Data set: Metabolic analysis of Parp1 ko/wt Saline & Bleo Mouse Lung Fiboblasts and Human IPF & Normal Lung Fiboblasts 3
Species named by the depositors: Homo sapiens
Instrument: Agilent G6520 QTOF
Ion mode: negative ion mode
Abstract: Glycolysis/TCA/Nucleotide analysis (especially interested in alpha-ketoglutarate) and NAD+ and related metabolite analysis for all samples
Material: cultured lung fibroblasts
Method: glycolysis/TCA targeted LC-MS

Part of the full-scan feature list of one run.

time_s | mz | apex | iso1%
1143 | 304.777 | 8.2e2 | -
1144 | 220.885 | 1.2e3 | -
1146 | 270.857 | 8.7e2 | -
1147 | 194.945 | 8.7e2 | -
1147 | 158.985 | 8.4e2 | -
1148 | 807.989 | 1.3e3 | -
1148 | 241.216 | 1.1e3 | -
1148 | 194.022 | 8.5e2 | -
1149 | 248.877 | 8.7e2 | -
1150 | 213.001 | 1.9e3 | -
1150 | 293.981 | 1.2e3 | -
1150 | 250.962 | 1.1e3 | -
1150 | 324.888 | 1.1e3 | -
1150 | 383.887 | 1.0e3 | -
1150 | 154.994 | 8.0e2 | -
1150 | 234.994 | 7.8e2 | -
1151 | 193.024 | 2.1e3 | -
1151 | 116.025 | 1.2e3 | -
1152 | 309.955 | 3.8e3 | -
1152 | 266.931 | 2.2e3 | -
1152 | 780.026 | 1.5e3 | -
1152 | 700.114 | 1.2e3 | -
1152 | 288.926 | 9.6e2 | -
1152 | 364.906 | 9.1e2 | -
1153 | 302.908 | 3.9e3 | -
1153 | 304.904 | 2.4e3 | -
1153 | 286.931 | 1.9e3 | -
1153 | 87.008 | 1.7e3 | -
1153 | 340.861 | 1.3e3 | -
1153 | 378.833 | 1.0e3 | -
1153 | 496.912 | 8.8e2 | -
1154 | 421.000 | 1.4e3 | -
1154 | 147.029 | 1.2e3 | -
1154 | 857.974 | 9.7e2 | -
1155 | 662.155 | 2.2e3 | 39
1155 | 326.951 | 1.7e3 | -
1155 | 700.111 | 1.1e3 | -
1155 | 112.011 | 1.0e3 | -
1156 | 330.573 | 1.9e3 | -
1156 | 273.998 | 8.4e2 | -
